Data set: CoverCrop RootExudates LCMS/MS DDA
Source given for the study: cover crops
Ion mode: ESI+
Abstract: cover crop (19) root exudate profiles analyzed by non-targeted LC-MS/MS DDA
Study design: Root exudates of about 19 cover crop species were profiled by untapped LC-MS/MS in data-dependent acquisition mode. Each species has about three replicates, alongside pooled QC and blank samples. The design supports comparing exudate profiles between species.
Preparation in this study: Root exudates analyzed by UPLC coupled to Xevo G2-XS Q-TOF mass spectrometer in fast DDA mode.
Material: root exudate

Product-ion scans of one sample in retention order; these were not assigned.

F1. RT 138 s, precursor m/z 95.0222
over 25%: 77.0359 77.0408
5 to 25%: 50.0186 51.0269 54.0293 75.0251 79.0292 80.0532
up to 5%: 50.0149 51.0220 78.0402

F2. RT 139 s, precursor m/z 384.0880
over 25%: 252.0731
5 to 25%: 136.0607 162.0801 188.0581 192.0496 206.0699 234.0635 253.0782
up to 5%: 136.0719

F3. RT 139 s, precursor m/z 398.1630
over 25%: 147.0603 202.1300 218.0735 265.1580 266.1660
5 to 25%: 143.0461 147.0286 155.0778 160.0859 161.0644 168.0903 194.0473 198.0994 206.1124 221.0909 231.1011 235.1190 236.0845 237.0772 248.1253 248.1348 265.1753

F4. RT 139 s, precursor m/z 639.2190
over 25%: 182.0831
5 to 25%: 120.0834 130.0523 147.0790 164.0696 164.0799 165.0573 165.0653 166.0563 183.0820 183.0957 232.0664 257.1406 277.0847 345.1421 635.3076
up to 5%: 120.0761 129.0712 136.0708 214.0441 295.0948 346.1448

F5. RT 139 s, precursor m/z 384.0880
over 25%: 252.0743
5 to 25%: 136.0625 162.0791 188.0562 192.0511 206.0674 253.0766
up to 5%: 234.0569 234.0680

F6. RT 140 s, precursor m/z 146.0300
over 25%: 91.0538 91.0614 117.0574 118.0653 128.0492
5 to 25%: 77.0387 78.0325 89.0381 92.0482 92.0609 101.0391 115.0579 119.0488 119.0596 130.0662 131.0583 131.0762
up to 5%: 65.0443 79.0542 116.0488 119.0678 129.0299

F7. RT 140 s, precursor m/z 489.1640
over 25%: 118.0647 120.0804 164.0694 164.0787 165.0593 182.0800 246.1131 260.0905 264.1206 280.1152 290.1046 292.1207 308.1171 310.1392 326.1275
5 to 25%: 91.0556 136.0759 148.0786 183.0809 280.1276 310.1255 453.1649

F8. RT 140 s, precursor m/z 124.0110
over 25%: 78.0326 78.0397 80.0511
5 to 25%: 77.0415 78.0268 79.0397 79.0449 79.0564 81.0455 81.9350 94.0277 96.0438 96.0535 96.0694 106.0311
up to 5%: 67.0457 81.0558 81.0720 84.0502 92.0531 94.0621 107.0626

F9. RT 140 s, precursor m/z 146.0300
over 25%: 91.0550 117.0592 118.0679
5 to 25%: 101.0392 119.0524 119.0656 128.0467 128.0615 130.0626 131.0710 132.0683
up to 5%: 65.0355 65.0405 77.0436 78.0483 90.0532 92.0484 92.0587 103.0519 107.0505 115.0556 131.0616

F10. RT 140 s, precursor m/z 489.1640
over 25%: 118.0668 120.0828 164.0656 164.0731 165.0575 182.0804 260.0936 280.1206 290.1032 308.1103 326.1221
5 to 25%: 91.0513 107.0508 165.0501 246.1146 262.1097 264.1232 282.1463 292.1246 308.1296 310.1378 423.1557

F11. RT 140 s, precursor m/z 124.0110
over 25%: 78.0354 80.0488
5 to 25%: 77.0365 77.0422 80.0562 81.0654 91.0546 95.0610
up to 5%: 50.0213 53.0414 65.0378 65.0455 79.0609 82.0543 82.0639 93.0655 96.0694 110.0888 122.0467

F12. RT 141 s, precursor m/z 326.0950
over 25%: 107.0515 119.0492 123.0419 123.0494 132.0829 136.0765 147.0460 148.0787 165.0569 280.1168
5 to 25%: 91.0553 97.0285 107.0442 116.0679 121.0659 136.0824 143.0583 146.0642 160.0737 161.0725 208.1101 262.1089

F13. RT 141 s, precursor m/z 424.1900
over 25%: 112.1127 244.1548
5 to 25%: 113.1183 129.1027 149.9349 168.0846 226.1447 245.1618 406.1924 406.2132 407.2086
up to 5%: 113.1116 183.1024 218.0936 245.1509 388.1923

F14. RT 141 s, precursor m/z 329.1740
over 25%: 133.0854 202.1090 229.1201 311.2012
5 to 25%: 96.0912 98.0608 114.0940 120.0785 126.0601 132.0659 132.0804 158.0771 166.0865 179.0941 180.1396 184.0975 211.0920 212.0934 230.1327 247.1255 281.1910 329.1742

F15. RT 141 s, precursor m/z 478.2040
over 25%: 214.1449
5 to 25%: 115.0382 215.1505 346.1890
up to 5%: 73.0281 264.1149 478.1988

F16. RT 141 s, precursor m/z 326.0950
over 25%: 70.0666 107.0485 112.0421 119.0497 123.0453 136.0753 136.0840 147.0419 148.0749 160.0769 165.0561 280.1195
5 to 25%: 91.0537 95.0524 110.0754 116.0706 138.0563 146.0615 182.0823 211.1519 213.1239 260.0949

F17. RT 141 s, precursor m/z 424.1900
over 25%: 112.1127 244.1534 244.1638 406.2150
5 to 25%: 85.0317 113.1129 178.1328 183.0763 223.1590 226.1479 226.1577 406.1969
up to 5%: 84.0877 91.0626 178.1210 182.0848 186.0641 223.1507 227.1019 245.1503 250.0727 389.1770

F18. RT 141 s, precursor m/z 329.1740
over 25%: 202.1076 229.1185 311.1991
5 to 25%: 98.0590 104.0711 120.0838 130.0553 132.0619 132.0725 132.0834 133.0863 158.0826 162.1278 180.1379 182.0806 184.0948 202.1214 203.1178 212.0925 281.1912 283.2066 312.2102

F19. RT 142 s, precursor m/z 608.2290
over 25%: 120.0821 146.0590 260.0940 265.1171 290.1031 308.1157 326.1245 524.2036
5 to 25%: 121.0892 247.1090 261.1024 266.1277 270.1328 280.1250 291.1024 298.1301 327.1335 423.1595 525.2069 554.2116 555.2166 590.2250

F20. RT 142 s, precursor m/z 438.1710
over 25%: 258.1356 420.1914
5 to 25%: 114.0574 144.0840 158.0444 158.0523 177.0922 213.1219 240.1280 248.1118 259.1319 259.1445 262.1604 276.1303 276.1413 276.1540 355.1296 374.1295 400.1644 402.2265 421.1898 422.1040

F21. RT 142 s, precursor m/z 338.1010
over 25%: 120.0831 132.0862 149.0253 160.1133 163.0357 163.0507 164.1046 174.0542 186.0508 187.0479 232.0630
5 to 25%: 123.0466 157.0507 163.0832 164.1224 167.0900 174.0750 187.1267 207.1489 228.0831 235.0746 292.1079

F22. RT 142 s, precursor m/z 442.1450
over 25%: 292.1161 292.1335 310.1298 358.1479 359.1545
5 to 25%: 134.0672 137.0776 166.0891 177.0639 179.0851 212.1108 213.1267 216.0970 217.1305 254.0571 264.1097 264.1242 264.1492 280.1287 289.1592 425.2694 442.1465

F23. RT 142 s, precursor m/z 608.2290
over 25%: 120.0819 146.0626 265.1221 290.1024 326.1241 554.2189
5 to 25%: 146.0552 182.0771 228.1013 247.1021 248.1143 260.0945 282.1375 308.1147 326.1445 327.1296 423.1694 447.0687 524.2078 525.2154 555.2150 590.2548

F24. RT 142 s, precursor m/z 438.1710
over 25%: 258.1363 438.1662
5 to 25%: 100.1140 139.0502 157.0510 158.0575 176.0636 181.1012 187.0665 204.0646 222.0821 234.0710 240.1260 240.1360 245.0520 259.1349 276.1451 292.1364 420.1647 420.1914 422.1307 424.1841

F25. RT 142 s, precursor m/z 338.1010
over 25%: 84.0483 120.0824 149.0223 160.1078 160.1147 163.0392 164.1044 164.1149 177.0987 232.0602
5 to 25%: 121.0855 130.0579 145.0924 162.0896 174.1012 186.0576 256.1384 257.1176 259.1352 264.0884 275.1160 276.1368

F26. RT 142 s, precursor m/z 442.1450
over 25%: 292.1202 310.1267
5 to 25%: 116.0707 134.0594 157.0412 166.0826 177.0690 178.0966 182.0536 186.0946 229.0959 244.0946 251.1118 264.1204 280.1299 293.1149 293.1260 358.1569 359.1671 368.1387 373.1483 425.2258

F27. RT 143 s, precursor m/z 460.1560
over 25%: 292.1190 310.1291
5 to 25%: 244.0966 264.1245 293.1237 311.1388
up to 5%: 120.0783 166.0889 178.0873 313.1044

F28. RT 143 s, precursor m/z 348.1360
over 25%: 96.0464 126.0545 126.0643 144.0658 188.0682 268.1579 330.1552 348.1404
5 to 25%: 70.0636 84.0468 96.0851 98.0622 127.0656 174.0542 191.0670 200.0460 201.0665 201.1273 202.0730 222.0320 244.1426 331.1746

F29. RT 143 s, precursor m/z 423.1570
over 25%: 244.1559 260.0929 406.2107
5 to 25%: 84.0805 84.0863 114.0691 127.0435 129.1049 136.0741 157.0618 232.0583 244.1035 245.1599 259.1091 261.1660 262.1693 280.1186 292.1230 339.1726 349.1655 405.1886 406.1797

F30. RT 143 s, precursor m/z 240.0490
over 25%: 120.0847 222.0616 222.0734
5 to 25%: 66.0365 93.0428 105.0395 112.0784 114.0901 120.0781 130.0277 130.0362 134.0924 167.0626 182.1196 186.0513 186.0659 194.0782 194.1280 195.0524 213.0637 213.0757 214.0655

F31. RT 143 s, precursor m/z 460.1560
over 25%: 292.1182 310.1293
5 to 25%: 166.0887 264.1237 293.1264 311.1321
up to 5%: 120.0863 244.1001 311.1471

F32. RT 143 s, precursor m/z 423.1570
over 25%: 244.1568 406.2174
5 to 25%: 110.0732 114.0667 120.0821 129.1020 130.0528 144.0598 157.0535 221.0725 243.0783 244.1011 244.1114 259.1015 259.1149 259.1342 260.0938 260.1111 371.1340 378.1693 405.1805 406.2009

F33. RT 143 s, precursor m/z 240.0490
over 25%: 222.0660
5 to 25%: 93.0487 103.0598 112.1136 120.0824 136.0495 140.0505 141.0660 158.0597 167.0610 176.1084 186.0527 195.0546 213.0632 213.0709 214.0697 223.0457 223.0572 223.0710
up to 5%: 135.0696 142.0860 222.1552

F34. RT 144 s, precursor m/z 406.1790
over 25%: 226.1444 244.1548 388.1971
5 to 25%: 178.1240 245.1597 262.1657 389.2018
up to 5%: 112.1127 228.1600

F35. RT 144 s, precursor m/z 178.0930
over 25%: 120.0817 121.0895 134.0967
5 to 25%: 107.0758 135.1004 135.1086 145.0884 145.0962
up to 5%: 122.0854

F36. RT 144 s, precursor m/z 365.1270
over 25%: 96.0495 124.0409 139.0461 142.0504 157.0491 157.0615 168.0318 185.0571 185.0899 215.0921 215.1468 348.1940
5 to 25%: 114.0662 126.0214 128.0345 140.0331 183.0816 185.0664 198.0751 215.0837 216.0904 232.0584

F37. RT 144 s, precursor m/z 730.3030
over 25%: 244.1572 730.3116
5 to 25%: 245.1585 406.2104 712.3033
up to 5%: 225.0791 234.2057 280.1317 390.2226 396.1400 414.1336 490.2325 584.2144 632.6965 671.2443 685.2729 694.2927 713.2580 713.3152 714.3449

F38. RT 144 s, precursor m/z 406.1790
over 25%: 226.1452 244.1545 388.1963
5 to 25%: 178.1238 245.1591 262.1660
up to 5%: 96.0443 112.1130 228.1610 389.2016

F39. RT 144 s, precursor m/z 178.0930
over 25%: 121.0891 134.0967
5 to 25%: 120.0823 135.0963 135.1061 145.0910
up to 5%: 107.0746 120.0756 120.0910 122.0933 133.0679 145.0827

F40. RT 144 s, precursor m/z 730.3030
over 25%: 244.1555
5 to 25%: 245.1593 712.2991 713.2781 713.3058
up to 5%: 83.0874 226.1462 245.1718 279.1264 291.0692 303.1341 406.2112 407.2134 448.2080 550.1693 578.9761

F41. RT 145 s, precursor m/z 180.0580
over 25%: 110.0360 121.0901 135.0318 146.0968
5 to 25%: 71.0610 82.0407 91.0542 120.0210 120.0798 122.0585 122.0962 137.0842 140.0502 147.0579 147.0956 147.1022 147.1183 162.0780 162.0852 162.1267 163.0600 165.0701

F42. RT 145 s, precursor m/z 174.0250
over 25%: 102.0330 130.0300
5 to 25%: 91.0519 101.0383 102.0404 117.0655 129.0345 131.0389 147.0960 158.0984
up to 5%: 94.0670 101.0484 103.0551 104.0492 118.0671 128.0534 131.0752 144.0818 146.0937 147.0458 147.0875 160.0634

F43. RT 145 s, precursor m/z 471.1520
over 25%: 270.1131
5 to 25%: 169.1028 177.0953 210.0936 225.0912 228.1052 246.1150 271.1166
up to 5%: 110.0717 132.0905 156.0787 165.0524 197.0952 197.1081 244.0988 247.1122 271.1305 277.1220 297.1990

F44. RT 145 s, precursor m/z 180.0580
over 25%: 110.0356 135.0312 146.0966 162.1278
5 to 25%: 82.0429 91.0598 108.0454 120.0239 120.0839 121.0864 121.0950 122.0594 131.0778 136.0324 137.0813 140.0547 147.0574 147.1004 148.0365 162.0811 163.0614 165.0669

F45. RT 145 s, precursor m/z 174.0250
over 25%: 102.0353 130.0300
5 to 25%: 77.0376 91.0524 91.0572 101.0460 103.0579 117.0561 117.0694 129.0382 130.0624 131.0712 132.0781 133.0530 144.0846 145.0724 146.0598 147.0486
up to 5%: 130.0715 131.0380 146.0967 147.0806

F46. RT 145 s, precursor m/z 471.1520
over 25%: 270.1120
5 to 25%: 91.0564 130.0670 169.1032 169.1109 196.1145 210.0795 228.1011 229.1118 233.0799 244.1011 246.1095 246.1211 271.1168 271.1292 273.1245
up to 5%: 116.0730 182.1026 198.0963 228.0875 229.0983 248.0979

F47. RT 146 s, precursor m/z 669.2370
over 25%: 228.1071 264.1263 270.1098 270.1227 290.1130 326.1237 453.1678
5 to 25%: 182.0804 216.1100 228.0979 246.1062 246.1174 290.1000 308.1168 423.1593 454.1681 470.1618 471.1833 489.1958 633.2200 633.2410 652.2798

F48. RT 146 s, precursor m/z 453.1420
over 25%: 228.1051 270.1138 322.1289 365.1032
5 to 25%: 127.0382 160.0753 176.1135 180.0664 183.0831 184.0774 189.0919 194.0917 210.0914 229.1062 256.1129 293.0680 304.1217 360.0945 366.1807 373.1969 435.2429 436.1421

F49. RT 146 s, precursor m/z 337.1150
over 25%: 120.0827 132.0783 143.0327 146.0602 149.0215 163.0426 234.1267
5 to 25%: 86.1016 106.0691 112.0388 126.0638 147.0585 149.0299 170.0584 186.0597 188.0723 191.0775 200.0756 220.0592 245.0834 250.0078 257.1694

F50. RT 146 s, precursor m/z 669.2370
over 25%: 228.1014 264.1238 270.1102 308.1100 326.1268 423.1736 453.1654 489.1898 633.2219
5 to 25%: 130.0664 144.0782 147.0746 156.0932 182.0927 186.0904 216.1067 246.1107 290.1004 355.1301 454.1668 471.1877 633.2374

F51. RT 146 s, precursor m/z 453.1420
over 25%: 114.0751 188.0696 228.1019 270.1128 436.1838
5 to 25%: 110.0700 112.1169 145.0788 152.0606 156.0662 170.0679 177.0930 178.0580 187.1046 187.1260 220.1518 242.1219 252.1132 256.0625 332.1223 368.1934 453.1371

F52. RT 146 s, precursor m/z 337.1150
over 25%: 120.0828 129.0833 146.0640 149.0213 153.0009 163.0359 163.0461 175.0784 188.0702 191.0745 192.1083 230.0854 263.1544
5 to 25%: 118.0683 130.0689 144.0779 146.0572 150.0542 185.1359 236.0668 237.1364 319.1198

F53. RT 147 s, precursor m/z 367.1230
over 25%: 110.0710 120.0853 130.0643 132.0830 136.0610 144.0824 146.0586 188.0709 210.0952 218.1028 229.0921 229.1032
5 to 25%: 84.0486 156.0819 160.0724 170.0674 190.0853 230.0857 251.1559 258.1073 266.0889 321.1309

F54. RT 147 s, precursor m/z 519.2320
over 25%: 339.1958
5 to 25%: 86.0691 145.0556 159.0797 161.0964 174.0104 186.0888 206.1466 206.1643 221.1429 222.1381 225.1747 238.1457 261.1527 274.1013 302.1456 317.0694 340.2017 371.1446 501.2123 502.2651 507.1995

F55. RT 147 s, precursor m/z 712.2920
over 25%: 244.1582 262.1652 694.2927 695.3107
5 to 25%: 120.0846 178.1219 226.1432 238.1418 262.1864 263.1764 359.2505 370.1844 406.2024 550.2512 554.1962 567.1452 600.1539 622.2810 695.2831
up to 5%: 138.0669 340.1593 630.2861

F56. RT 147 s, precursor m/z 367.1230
over 25%: 110.0759 130.0589 132.0834 144.0788 144.0890 146.0605 156.0761 156.0857 168.0779 188.0684 229.0975 229.1101 332.1054
5 to 25%: 130.0670 136.0656 147.0522 149.0230 175.0600 197.9781 235.0811 259.1174 310.1295

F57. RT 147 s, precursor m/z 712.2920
over 25%: 712.3016
5 to 25%: 262.1684 694.2925
up to 5%: 178.1195 178.1280 208.1308 215.1277 226.1387 236.0843 244.1530 244.1654 263.1678 291.1097 388.1902 406.2107 537.6359 568.2567 694.1965 694.3279 695.2846 695.3052 695.3315

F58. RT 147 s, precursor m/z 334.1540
over 25%: 84.0811 144.1070
5 to 25%: 85.0297 86.0675 96.0427 108.0829 127.0467 130.0719 144.0984 152.0533 152.0632 159.0465 170.1032 172.0891 172.0961 175.1003 181.8305 216.0853 218.0808 233.1348 288.1434 316.1352

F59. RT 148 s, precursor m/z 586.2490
over 25%: 220.1171 244.1559 568.2641 569.2635
5 to 25%: 188.0681 221.1226 226.1408 245.1730 406.2015
up to 5%: 162.0856 163.0680 205.0990 220.1373 243.1064 245.1584 247.1319 262.1646 263.1716 342.1796 550.3413

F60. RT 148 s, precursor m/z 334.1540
over 25%: 84.0811 172.0875 203.0856
5 to 25%: 69.0368 109.0354 110.9766 124.0511 129.1079 144.0980 145.0813 160.0410 161.0742 190.0441 190.0859 194.0897 216.0334 217.1317 288.1654 290.1175 290.1517 318.1302 334.1528

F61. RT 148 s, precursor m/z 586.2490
over 25%: 220.1191 244.1538 244.1660 568.2634 569.2643
5 to 25%: 226.1486 245.1527 262.1605 262.1714 569.2166 569.2985
up to 5%: 177.0993 205.1030 221.1235 245.1636 309.1945 342.1730 406.2031 406.2190 522.1349 543.2150 550.2578

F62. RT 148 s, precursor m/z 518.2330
over 25%: 206.1541
5 to 25%: 102.0549 129.1046 197.1298 207.1625 215.0975 215.1403 227.0856 248.1764 249.1354 268.1139 270.1117 318.1074 337.1827 339.2019 344.1407 387.1837 437.1378 458.1447 500.1461 500.1981 518.2337

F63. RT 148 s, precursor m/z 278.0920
over 25%: 138.0558 201.0469
5 to 25%: 86.0642 110.0244 136.0660 150.0530 166.0492 178.0509 196.0610
up to 5%: 124.0445 171.0368 173.0467
